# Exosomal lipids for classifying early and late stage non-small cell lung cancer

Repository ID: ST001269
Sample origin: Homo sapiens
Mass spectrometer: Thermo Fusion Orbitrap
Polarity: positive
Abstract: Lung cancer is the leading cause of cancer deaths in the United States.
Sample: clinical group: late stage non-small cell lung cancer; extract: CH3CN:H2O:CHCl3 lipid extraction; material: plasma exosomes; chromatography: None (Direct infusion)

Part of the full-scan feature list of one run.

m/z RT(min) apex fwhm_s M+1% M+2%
875.789 5.09 4.2e6 54 - -
223.169 5.09 2.3e5 97 - -
548.504 5.17 2.4e6 188 - -
916.803 5.17 2.7e5 38 - -
898.734 5.17 2.5e5 156 - -
897.694 5.17 2.1e5 97 - -
869.700 5.17 1.8e5 32 - -
246.206 5.17 1.7e5 38 - -
877.805 5.26 2.4e6 81 - -
879.820 5.26 4.1e5 183 - -
768.590 5.26 2.0e5 65 - -
719.649 5.35 2.9e5 86 - -
596.489 5.35 2.2e5 81 - -
909.787 5.35 2.0e5 48 - -
419.775 5.35 1.9e5 81 - -
887.789 5.35 1.9e5 113 - -
497.343 5.35 1.9e5 65 - -
667.479 5.35 1.8e5 43 - -
465.218 5.44 3.0e5 301 - -
557.413 5.44 2.7e5 210 - -
505.322 5.44 2.3e5 70 - -
391.213 5.53 2.3e5 151 - -
240.152 5.53 2.3e5 91 - -
301.329 5.53 1.7e5 102 - -
905.836 5.62 9.1e5 59 26 -
923.746 5.62 4.0e5 129 - -
927.820 5.62 2.4e5 97 - -
633.506 5.62 2.3e5 102 - -
914.781 5.62 2.3e5 81 - -
933.729 5.62 2.3e5 177 - -
944.839 5.62 2.2e5 43 - -
626.484 5.62 1.9e5 59 - -
875.789 5.71 4.3e6 48 - -
704.009 5.71 2.4e5 118 - -
590.526 5.71 2.3e5 129 - -
895.715 5.80 5.6e5 129 - -
583.377 5.80 2.5e5 75 - -
725.521 5.80 2.1e5 54 - -
385.178 5.80 1.8e5 38 - -
786.503 5.80 1.7e5 38 - -
221.181 5.89 2.6e5 140 - -
531.468 5.89 2.2e5 161 - -
703.654 5.89 2.2e5 102 - -
569.385 5.89 1.8e5 54 - -
1203.487 5.98 2.5e5 38 - -
345.231 6.07 4.2e5 134 - -
236.177 6.07 3.0e5 350 - -
505.322 6.07 2.7e5 124 - -
916.802 6.07 2.5e5 124 - -
824.770 6.07 2.3e5 124 - -
220.935 6.07 2.1e5 118 - -
768.590 6.07 2.1e5 27 - -
844.739 6.07 1.8e5 134 - -
909.785 6.16 2.2e5 32 - -
203.107 6.16 2.2e5 290 - -
681.637 6.16 2.1e5 75 - -
312.326 6.16 2.0e5 54 - -
505.425 6.25 3.2e5 220 - -
621.540 6.25 2.9e5 258 - -
342.212 6.25 1.9e5 43 - -
790.623 6.34 2.5e5 237 - -
565.502 6.34 2.3e5 183 - -
535.400 6.34 2.0e5 118 - -
520.421 6.34 1.9e5 32 - -
627.539 6.34 1.9e5 183 - -
584.473 6.43 2.5e5 339 - -
474.402 6.43 2.3e5 296 - -
579.426 6.52 2.9e5 161 - -
894.767 6.52 2.9e5 307 - -
604.370 6.52 2.4e5 183 - -
239.091 6.52 1.9e5 134 - -
607.549 6.52 1.6e5 43 - -
923.746 6.61 4.0e5 108 - -
388.342 6.61 2.2e5 350 - -
905.835 6.70 8.0e5 22 - -
431.247 6.70 2.5e5 220 - -
533.456 6.70 2.3e5 124 - -
718.703 6.70 1.9e5 145 - -
427.251 6.88 2.3e5 264 - -
683.491 6.88 2.2e5 183 - -
940.807 6.97 5.0e5 91 - -
282.279 6.97 2.5e5 183 - -
875.789 7.06 4.1e6 86 - -
905.836 7.06 8.1e5 43 - -
601.440 7.06 2.9e5 264 - -
881.748 7.06 2.7e5 231 - -
957.867 7.06 2.4e5 296 - -
504.328 7.06 2.1e5 43 - -
373.098 7.06 2.1e5 86 - -
921.730 7.15 7.1e5 48 - -
931.852 7.15 2.5e5 237 - -
391.230 7.15 1.9e5 54 - -
385.178 7.15 1.7e5 43 - -
854.729 7.24 2.5e5 264 - -
220.935 7.24 1.9e5 27 - -
719.649 7.33 2.2e5 91 - -
679.482 7.33 2.1e5 274 - -
897.731 7.42 3.1e5 269 - -
701.410 7.42 1.9e5 86 - -
786.503 7.50 1.9e5 43 - -
